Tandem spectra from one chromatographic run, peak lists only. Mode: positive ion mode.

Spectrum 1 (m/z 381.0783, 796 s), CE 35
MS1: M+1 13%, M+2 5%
146.9596 95, 233.9658 105, 235.0520 65, 241.1165 206, 259.1063 350, 308.2452 934, 309.2096 151, 319.0741 764, 321.0187 96, 334.1949 132, 337.1364 240, 345.0858 595, 363.0863 999, 364.8934 177, 368.7347 241, 371.3696 416, 372.1750 329, 374.2719 405, 374.9795 736.

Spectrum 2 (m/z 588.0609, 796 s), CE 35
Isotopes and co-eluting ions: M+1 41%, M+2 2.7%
198.9373 10, 216.8596 12, 228.9418 15, 277.0704 285, 303.0899 13, 307.1116 13, 318.9673 27, 331.0428 94, 336.8199 428, 349.0182 40, 379.1335 58, 396.9557 999, 398.1117 30, 399.0038 20, 408.8778 11, 427.0922 76, 468.9979 31, 500.8558 14, 529.0305 89, 540.4679 13, 544.1121 153, 545.1065 90, 553.0320 38, 570.5338 43, 571.2354 138.

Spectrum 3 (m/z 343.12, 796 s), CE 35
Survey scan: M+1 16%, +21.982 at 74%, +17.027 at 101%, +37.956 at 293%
103.8543 268, 114.1029 71, 120.1442 105, 157.0851 226, 162.8498 83, 175.1148 340, 184.9860 606, 185.8738 65, 203.2584 129, 229.0708 117, 233.1079 123, 244.1133 92, 254.3002 100, 268.2398 58, 272.1311 85, 286.3329 120, 298.9422 267, 303.3727 161, 315.2005 73, 316.3865 90, 320.3923 382, 324.7820 999, 327.2107 923, 328.0995 403, 328.7881 70, 330.8927 283, 334.8802 726, 336.7731 369.

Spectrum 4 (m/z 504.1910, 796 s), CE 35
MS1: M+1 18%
161.9658 999, 162.8460 146, 180.7944 19, 205.1404 29, 205.9092 27, 288.9202 12, 307.2745 40, 324.9054 259, 334.1587 15, 342.7664 127, 367.8251 20, 386.9305 20, 398.1204 22, 404.7909 28, 405.9528 29, 455.0623 34, 457.7942 33, 459.4939 19, 468.0120 43, 470.7837 21, 477.4775 22, 485.7731 91, 486.4949 109, 495.3207 23.

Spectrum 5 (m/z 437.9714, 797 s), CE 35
394.0038 999, 420.0570 14.

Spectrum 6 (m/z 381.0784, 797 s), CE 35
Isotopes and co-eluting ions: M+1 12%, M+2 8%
118.1263 52, 129.9833 57, 147.1597 145, 204.2080 100, 218.1045 74, 219.0539 395, 222.0580 88, 260.9946 199, 273.1237 64, 291.1707 485, 298.7464 92, 300.1000 57, 318.2585 42, 321.0974 57, 331.6578 121, 334.8732 57, 336.9893 890, 344.9299 104, 350.0274 133, 350.9460 160, 357.2083 31, 361.7712 464, 363.1652 999, 365.2738 696, 368.8071 42, 371.7503 242, 374.0999 333, 374.9047 518.

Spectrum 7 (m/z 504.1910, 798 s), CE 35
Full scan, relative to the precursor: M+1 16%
161.9702 999, 163.0063 70, 180.8229 14, 270.9163 23, 306.8177 23, 325.0349 351, 341.7075 19, 342.8134 170, 367.6869 25, 406.2240 16, 420.9525 14, 468.2318 28, 469.0794 10, 471.2165 15, 477.2909 28, 486.1271 134, 495.4904 18.

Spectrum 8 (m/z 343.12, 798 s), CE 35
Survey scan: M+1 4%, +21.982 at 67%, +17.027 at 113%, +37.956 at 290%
157.0953 32, 162.8696 26, 175.0783 19, 184.9359 65, 203.1939 18, 229.0439 10, 268.0184 12, 292.9290 17, 302.1736 12, 320.9177 14, 324.8993 164, 327.1554 186, 331.6859 999, 334.3547 58, 334.9637 25.

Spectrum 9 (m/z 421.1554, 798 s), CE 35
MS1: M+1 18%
126.9979 219, 151.9789 18, 168.8506 23, 187.9740 14, 205.0852 74, 205.9474 14, 223.0627 92, 223.9884 14, 241.0247 72, 242.1329 33, 253.0872 11, 254.1135 13, 259.0810 315, 272.1826 22, 289.1855 36, 301.2208 10, 350.8206 10, 360.9579 10, 368.0810 22, 377.2485 14, 378.1485 48, 385.0816 31, 386.1685 980, 403.3132 81, 404.1861 999, 411.3326 13, 412.7336 15.

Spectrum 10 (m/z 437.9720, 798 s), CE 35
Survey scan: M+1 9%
347.9328 14, 394.1109 999.

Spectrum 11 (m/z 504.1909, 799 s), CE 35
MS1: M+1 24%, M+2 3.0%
162.0016 999, 162.8947 108, 180.8820 13, 204.9749 11, 206.0411 20, 271.1034 17, 288.3352 18, 295.9093 12, 307.0078 52, 324.7775 372, 342.9313 234, 368.2356 11, 406.1373 11, 407.6747 11, 413.7202 11, 419.2845 21, 455.1912 10, 461.5374 15, 468.3306 27, 470.7014 10, 486.0995 121.

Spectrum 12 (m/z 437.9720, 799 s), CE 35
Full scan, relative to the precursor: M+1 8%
347.9075 13, 393.9984 999.

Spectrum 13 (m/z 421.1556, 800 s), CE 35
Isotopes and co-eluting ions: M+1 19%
126.9884 274, 152.0798 16, 162.9373 13, 168.9145 31, 188.0703 36, 204.9907 72, 206.0967 11, 223.0351 42, 241.1028 100, 242.0924 44, 254.1133 20, 259.0677 344, 272.1129 26, 289.1303 37, 309.1337 12, 348.1455 13, 350.7991 15, 368.2330 46, 377.1848 26, 378.3284 106, 386.1497 963, 403.3668 154, 404.3228 999.

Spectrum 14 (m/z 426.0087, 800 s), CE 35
302.0436 12, 305.9520 40, 335.3043 16, 336.1941 45, 353.2905 19, 364.3779 24, 366.0036 47, 379.7739 12, 382.0286 999, 384.1396 16, 390.0985 33, 396.1965 16, 403.1074 13, 407.0354 25, 407.9132 38, 410.7024 15, 416.1323 14, 417.3124 12.

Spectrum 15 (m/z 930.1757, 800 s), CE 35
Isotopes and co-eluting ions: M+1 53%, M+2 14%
541.2331 93, 545.9567 535, 607.9264 204, 617.1147 93, 716.7709 294, 736.8002 403, 737.9139 226, 750.1039 481, 757.3232 999, 783.9070 494, 831.8364 464, 833.4899 183, 868.3843 190, 869.7364 800.

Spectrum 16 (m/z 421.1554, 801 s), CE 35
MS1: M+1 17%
126.9104 244, 152.0240 23, 169.1068 19, 188.0318 19, 205.1350 70, 206.0545 14, 223.0693 74, 224.2015 19, 241.0431 94, 242.0466 20, 259.1399 326, 271.2400 10, 272.1772 19, 289.0629 52, 314.0882 12, 322.9071 17, 350.9975 11, 368.1577 39, 377.0731 11, 378.2527 53, 385.3173 40, 386.2421 956, 388.8273 11, 403.0999 69, 404.1696 999.

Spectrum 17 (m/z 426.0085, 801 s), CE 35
305.2010 20, 306.1630 24, 329.7755 12, 336.2097 30, 365.4065 51, 366.2014 58, 380.7591 16, 382.0747 999, 404.0407 13, 408.2259 45, 414.0612 16.

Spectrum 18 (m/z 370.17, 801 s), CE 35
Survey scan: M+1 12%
117.9407 580, 269.7845 13, 271.0653 13, 273.9269 37, 280.0627 72, 288.9727 111, 328.7728 17, 336.9106 23, 340.1661 10, 342.9640 10, 347.8963 59, 352.1647 222, 353.0579 61, 361.1283 999, 361.8113 150.

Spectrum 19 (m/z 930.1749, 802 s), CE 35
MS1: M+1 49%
372.3737 397, 427.8871 142, 616.8510 201, 737.5878 999, 801.7647 394, 846.5532 185, 853.0712 98, 911.3547 260, 913.7725 342.

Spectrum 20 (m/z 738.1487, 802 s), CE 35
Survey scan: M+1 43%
277.1763 19, 379.1868 13, 397.0088 138, 456.1776 40, 457.0724 55, 468.9035 18, 498.9844 15, 503.1819 19, 516.8087 22, 528.8920 23, 538.4055 12, 546.8982 64, 558.7812 18, 577.0616 133, 582.7323 18, 585.4869 15, 615.7731 15, 619.0921 999, 633.5488 34, 634.4278 28, 641.0049 13, 642.6628 38, 649.2278 12, 679.1054 59, 689.0714 13, 708.8637 19, 720.6678 57, 721.4660 16.

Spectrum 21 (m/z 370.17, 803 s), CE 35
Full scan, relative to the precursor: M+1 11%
117.9988 751, 162.9857 60, 235.1680 23, 252.9017 34, 271.1443 46, 280.1213 57, 289.1818 55, 306.3051 38, 324.9774 34, 327.2579 53, 331.3443 12, 336.8418 37, 340.3991 23, 352.2045 223, 353.3979 93, 361.2336 999, 362.3284 15.

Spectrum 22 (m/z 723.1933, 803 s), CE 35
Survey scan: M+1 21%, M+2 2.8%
381.1849 999, 407.3171 85, 449.8335 174, 454.2286 73, 456.3696 150, 458.8152 180, 470.3117 135, 502.5775 73, 531.1336 336, 542.9387 154, 545.0396 142, 548.5291 160, 552.2971 166, 567.3056 290, 586.8253 183, 588.9783 110, 615.4971 82, 625.1724 312, 626.6872 258, 627.7128 200, 641.4909 164, 650.9047 80, 673.8939 338, 677.0193 133, 686.4379 264, 689.5489 244, 694.2866 271, 705.2932 416.

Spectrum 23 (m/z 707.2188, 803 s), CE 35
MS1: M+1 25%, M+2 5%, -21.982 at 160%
365.1727 999, 397.1595 22, 429.4597 22, 489.0775 14, 536.6304 18, 551.1519 33, 559.3188 46, 581.5428 11, 589.9002 20, 601.5509 32, 603.0065 12, 610.4508 26, 611.2645 38, 627.2234 19, 671.3934 23, 679.3771 20, 688.8426 22, 690.6200 51.

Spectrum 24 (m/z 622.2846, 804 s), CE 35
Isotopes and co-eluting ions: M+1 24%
216.0731 57, 243.1510 89, 279.0999 85, 318.6883 29, 326.2711 45, 327.0443 37, 329.0216 90, 330.1870 30, 344.2333 81, 347.2911 98, 374.2427 55, 410.3951 100, 414.2530 87, 439.3752 88, 440.3690 96, 457.2648 142, 458.3465 167, 475.3191 248, 476.3443 222, 493.5904 77, 494.3150 168, 526.4411 36, 557.9032 50, 578.3633 42, 586.5085 90, 587.3956 161, 604.3746 707, 605.4116 999.

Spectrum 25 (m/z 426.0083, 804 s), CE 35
216.2398 18, 217.9352 12, 246.2440 12, 285.7024 13, 291.7632 12, 295.2607 17, 297.3585 12, 304.2156 22, 305.0432 25, 306.0405 19, 321.9402 34, 330.7450 19, 336.1562 56, 361.9264 29, 364.2195 16, 366.2032 36, 366.9468 10, 382.0970 999, 390.1287 23, 403.6807 41, 407.0597 21, 408.0871 74, 416.2613 130, 416.9073 165, 419.7988 31.

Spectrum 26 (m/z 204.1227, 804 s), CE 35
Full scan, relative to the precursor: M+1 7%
59.9502 58, 84.8780 530, 144.1728 109, 144.9524 999, 186.1154 18.

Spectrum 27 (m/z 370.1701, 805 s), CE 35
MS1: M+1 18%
118.0117 999, 163.0544 148, 218.8285 57, 219.9192 36, 227.9632 21, 235.0780 29, 246.2548 12, 269.0707 37, 270.3054 65, 279.0242 15, 280.0031 23, 285.9958 13, 308.0966 18, 313.9030 40, 321.3175 30, 323.6987 24, 325.9360 89, 334.0026 59, 340.1239 54, 343.2125 26, 350.2564 16, 352.0305 203, 352.9049 129, 361.0629 975, 361.9498 121.

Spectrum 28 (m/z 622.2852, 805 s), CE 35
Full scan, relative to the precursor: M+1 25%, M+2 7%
216.0489 78, 226.0395 80, 243.1839 107, 279.0638 148, 327.2014 57, 329.0664 114, 344.2946 72, 346.7877 59, 347.3976 92, 356.3653 42, 374.3007 81, 414.3071 41, 430.2413 39, 440.3573 57, 441.9247 48, 457.2084 229, 458.3698 196, 475.2913 294, 476.1271 174, 477.0543 56, 493.2979 37, 494.2241 271, 525.9854 63, 569.3184 61, 586.2886 59, 587.4034 185, 604.3452 846, 605.3008 999.

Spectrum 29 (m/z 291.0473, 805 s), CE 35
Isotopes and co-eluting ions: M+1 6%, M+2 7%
129.0900 29, 130.0284 21, 131.9728 37, 161.0503 999, 162.0988 79, 174.1561 19, 184.9325 83, 201.0106 15, 210.2050 68, 215.1104 352, 216.1187 242, 219.9071 24, 226.1695 62, 227.1129 17, 228.0085 69, 237.1493 19, 242.8895 16, 244.1136 69, 245.2181 84, 247.0316 48, 248.2240 41, 249.9893 29, 254.3138 132, 260.7818 53, 263.0953 28, 273.1750 357, 283.1926 56.

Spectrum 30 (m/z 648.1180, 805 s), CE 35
277.0127 195, 307.0496 170, 331.0661 90, 336.8242 239, 366.3790 73, 367.0103 120, 379.1194 173, 396.9896 879, 402.9879 52, 421.0580 56, 426.9603 94, 433.1705 56, 451.0559 179, 469.0291 140, 487.0630 506, 511.1583 44, 529.1018 999, 552.4808 85, 589.0461 592, 590.0002 71, 601.1895 45, 604.4498 51, 605.1146 58, 612.9614 67, 622.9435 40, 630.5480 317, 631.1877 642, 639.4352 65.

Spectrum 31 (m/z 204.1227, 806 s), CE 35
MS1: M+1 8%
59.9434 42, 84.8565 496, 144.8648 999.

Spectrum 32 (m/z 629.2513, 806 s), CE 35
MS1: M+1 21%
226.1151 12, 243.1322 27, 244.1265 18, 261.1938 88, 354.1252 65, 355.0817 27, 369.1667 188, 371.1826 19, 372.2026 151, 389.2690 80, 438.2733 15, 455.1558 51, 465.2089 19, 466.2645 20, 483.2385 389, 484.2593 305, 500.1067 13, 501.1993 60, 576.3217 19, 577.2663 20, 594.2169 267, 595.1692 60, 611.2970 587, 612.2283 999.

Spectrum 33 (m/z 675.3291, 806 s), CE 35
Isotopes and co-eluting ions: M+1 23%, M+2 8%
241.2305 36, 269.2341 65, 286.2675 36, 371.4327 29, 372.1996 11, 382.3519 56, 399.3213 90, 469.5065 10, 472.4188 20, 483.3224 50, 500.3904 81, 511.3205 180, 528.3832 524, 529.4588 82, 546.3801 338, 547.2816 12, 560.9161 13, 575.5941 13, 578.7253 17, 616.3677 33, 629.4109 22, 639.2918 19, 640.4069 49, 657.6584 254, 658.4410 999, 659.5366 41.

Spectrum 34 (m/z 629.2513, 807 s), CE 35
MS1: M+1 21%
243.0962 23, 244.0933 18, 261.1452 67, 354.1600 45, 355.1818 23, 369.1945 133, 370.1676 19, 372.2554 87, 373.3245 12, 389.2961 65, 438.0341 12, 455.1490 50, 465.3359 18, 466.2945 16, 483.2471 327, 484.2043 257, 485.2890 40, 501.2280 54, 502.2795 15, 576.3505 11, 577.3087 14, 593.6918 23, 594.3316 211, 595.2551 78, 596.3165 11, 611.4220 641, 612.2760 999, 613.2441 206.

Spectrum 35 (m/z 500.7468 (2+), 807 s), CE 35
218.1188 66, 355.2701 197, 383.2915 119, 392.0313 999, 392.7848 89, 410.1491 65, 410.8055 57, 427.9091 180, 437.0274 100, 457.6452 89, 474.1762 55, 476.3528 141, 482.2065 97, 483.2727 88, 492.0711 551, 492.8413 57, 525.3293 245, 636.4177 185, 637.4633 65, 646.4312 175, 654.3693 437, 655.4489 110, 765.2869 89, 782.4852 410, 783.5309 509, 784.4153 94, 854.4922 332, 855.5305 136.

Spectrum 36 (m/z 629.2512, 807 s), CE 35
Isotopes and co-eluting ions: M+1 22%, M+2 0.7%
241.1133 10, 243.0449 34, 244.1102 18, 261.0975 78, 354.1743 64, 355.2434 24, 369.1655 159, 371.4260 38, 372.2084 102, 389.2850 73, 438.2066 23, 455.2366 55, 465.4360 22, 466.1670 26, 483.2040 352, 484.2208 287, 500.4701 23, 501.2192 61, 576.4800 14, 577.2582 11, 594.2196 274, 595.2745 50, 611.3245 586, 612.2884 999.

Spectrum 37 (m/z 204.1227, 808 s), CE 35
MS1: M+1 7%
59.9713 45, 84.8735 487, 144.8830 999.

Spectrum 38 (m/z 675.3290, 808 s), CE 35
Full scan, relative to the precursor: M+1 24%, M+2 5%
241.2164 39, 269.1148 44, 286.1524 32, 354.2160 19, 371.3966 24, 382.3870 40, 399.2618 68, 417.3118 12, 469.2976 11, 472.2783 23, 483.4464 39, 500.4336 87, 511.3515 158, 528.3929 527, 529.4410 106, 546.3613 323, 560.8107 15, 579.4046 10, 612.4910 16, 616.3528 26, 629.5523 16, 640.4095 35, 657.6683 275, 658.4371 999, 659.4896 20.

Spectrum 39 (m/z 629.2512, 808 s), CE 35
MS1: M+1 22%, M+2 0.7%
226.0699 11, 243.0921 19, 244.1735 16, 261.0997 68, 354.2371 43, 355.2114 21, 369.1541 125, 370.1304 26, 371.2291 20, 372.2324 95, 373.2936 16, 389.2500 51, 455.1609 37, 465.1373 15, 466.2780 17, 483.2681 325, 484.1898 239, 485.2153 41, 500.3694 13, 501.2778 59, 576.3495 17, 594.2613 198, 595.2650 76, 596.2853 10, 611.2963 491, 612.2694 999, 613.2318 195.

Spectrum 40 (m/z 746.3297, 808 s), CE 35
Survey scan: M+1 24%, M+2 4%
301.1099 60, 318.2624 32, 353.3473 14, 360.1439 13, 370.2754 17, 388.1530 67, 399.8212 14, 411.4875 16, 428.3530 51, 429.1669 80, 446.3050 64, 463.2020 20, 471.4075 14, 480.1866 53, 481.2062 80, 482.1771 35, 498.2228 254, 499.2890 444, 516.2111 999, 545.3260 10, 595.3116 25, 613.3194 24, 617.4703 13, 710.6288 11, 711.4063 31, 728.3513 605, 729.3847 51.

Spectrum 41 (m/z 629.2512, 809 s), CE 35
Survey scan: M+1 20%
226.0305 15, 241.1284 19, 243.0379 28, 244.1369 27, 261.1847 91, 354.2817 54, 355.2314 31, 369.1425 206, 372.2327 147, 389.1747 88, 438.1786 24, 455.1729 61, 465.1551 17, 466.3452 32, 483.2175 451, 484.2666 340, 500.5330 25, 501.3286 72, 576.4418 22, 577.3194 12, 593.5748 16, 594.2687 300, 595.2429 63, 611.4692 925, 612.3033 999.

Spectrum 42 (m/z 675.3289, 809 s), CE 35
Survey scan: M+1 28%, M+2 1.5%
241.1936 34, 269.1148 60, 286.2398 36, 340.1891 10, 371.1974 28, 382.3405 36, 399.4388 59, 417.1973 15, 472.3870 13, 483.3414 43, 500.4549 85, 510.8627 25, 511.5137 144, 528.3706 521, 529.4443 80, 545.8080 13, 546.4156 359, 561.0146 17, 616.3586 20, 639.3754 15, 640.4472 37, 641.5213 10, 657.4265 184, 658.3935 999, 659.5078 22.

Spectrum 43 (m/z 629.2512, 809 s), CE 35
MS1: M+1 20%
226.0577 12, 243.1190 18, 244.1469 21, 261.1454 56, 354.1978 32, 355.2414 24, 369.1790 119, 370.2225 20, 371.4571 21, 372.2735 92, 373.2897 12, 389.2394 62, 455.1983 31, 456.2081 12, 466.2138 19, 483.2084 325, 484.1993 258, 485.3134 45, 500.3724 13, 501.2223 52, 502.3395 11, 576.6278 11, 577.3934 12, 594.2260 196, 595.2441 109, 611.3109 471, 612.2562 999, 613.3252 224.

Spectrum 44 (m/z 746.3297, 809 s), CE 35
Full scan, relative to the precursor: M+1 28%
301.0673 58, 315.3013 35, 318.1826 32, 352.9207 25, 388.2448 43, 400.2607 17, 412.3605 20, 428.3555 55, 429.3804 91, 446.2372 79, 454.1982 24, 464.2136 36, 480.3207 49, 481.2577 105, 482.2677 38, 498.2228 257, 499.3267 572, 516.3099 999, 527.3099 19, 545.2938 22, 595.3566 33, 598.2879 15, 613.3708 39, 710.5638 22, 711.4786 16, 714.3034 16, 728.3723 595, 729.3499 65.

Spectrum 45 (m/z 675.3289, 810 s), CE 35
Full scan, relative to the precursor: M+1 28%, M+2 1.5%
241.1057 41, 269.1412 52, 286.2492 32, 340.1538 10, 371.3619 25, 381.4255 14, 382.3013 47, 399.3862 75, 400.3118 15, 417.3739 15, 469.4307 13, 483.3726 32, 500.4195 73, 501.4610 20, 511.3277 160, 512.4230 47, 528.3734 558, 529.4164 226, 530.4017 25, 546.4090 314, 547.4742 98, 616.3318 16, 629.4691 16, 640.5038 32, 641.5074 16, 657.5413 207, 658.4174 999, 659.4212 345.

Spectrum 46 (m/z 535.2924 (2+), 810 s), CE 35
248.1600 56, 361.3475 143, 362.3483 63, 379.3102 622, 380.3358 73, 445.4102 46, 447.2618 50, 462.3543 50, 473.2234 39, 480.7983 48, 494.3148 52, 517.7885 143, 518.4671 83, 526.5377 684, 527.4006 101, 623.4655 96, 624.4933 34, 652.4926 50, 673.3753 80, 674.4404 48, 691.3713 999, 692.4676 235, 694.4835 152, 822.5051 210, 823.5609 61, 828.4617 99, 923.5838 220, 924.5945 100.

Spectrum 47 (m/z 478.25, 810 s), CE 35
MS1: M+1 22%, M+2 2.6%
270.0457 53, 272.1743 23, 288.1241 98, 290.2293 16, 314.0127 11, 331.0688 26, 341.2721 44, 359.1263 437, 380.3381 13, 442.1571 42, 460.2385 999, 468.8278 12, 469.7430 13.

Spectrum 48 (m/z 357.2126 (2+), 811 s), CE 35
199.1089 168, 200.2312 12, 227.1111 363, 228.1190 13, 301.0287 11, 336.3987 12, 337.3307 18, 339.8262 55, 342.1518 15, 345.6439 336, 348.4870 34, 373.3655 24, 453.3600 12, 462.5373 42, 487.2878 999, 488.3745 126, 526.9542 13, 600.4548 123, 601.4620 26.

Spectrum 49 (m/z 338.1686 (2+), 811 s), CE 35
130.0148 17, 147.9898 135, 259.0835 35, 277.2065 22, 320.1389 50, 321.3336 12, 329.0432 206, 329.8246 16, 331.5529 13, 390.2558 14, 399.3815 79, 411.9251 10, 528.3517 999.

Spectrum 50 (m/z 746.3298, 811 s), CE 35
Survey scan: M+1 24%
231.1393 12, 301.1701 36, 318.2940 16, 388.3183 56, 400.2494 25, 428.2575 29, 429.1926 73, 446.1981 53, 454.2404 15, 463.1790 11, 464.2681 20, 471.1277 17, 480.2894 27, 481.3513 72, 482.0274 16, 485.3251 12, 498.3021 240, 499.3007 427, 516.2289 999, 545.4904 16, 595.4416 13, 598.2720 34, 613.3003 44, 710.4777 14, 711.2486 37, 714.1141 17, 728.3590 588, 729.3207 74.

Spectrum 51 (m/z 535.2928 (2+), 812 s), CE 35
248.1561 56, 361.3197 186, 362.4477 39, 376.2682 35, 379.3301 547, 380.3516 83, 453.7144 61, 462.4313 91, 480.8843 41, 517.8214 140, 518.4994 74, 526.3066 316, 527.0358 333, 623.4489 77, 652.7689 65, 673.4752 52, 674.4263 49, 691.3867 999, 692.4781 281, 694.5121 109, 810.4571 42, 822.5613 201, 823.6586 75, 828.4277 107, 829.3340 36, 905.7326 37, 923.5887 246, 924.6101 83.

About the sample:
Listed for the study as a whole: food metagenome, blank sample
Acquired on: LTQ-FT (Thermo Fisher Scientific)
Sample: organism: food metagenome; food: Yogurt
Dataset: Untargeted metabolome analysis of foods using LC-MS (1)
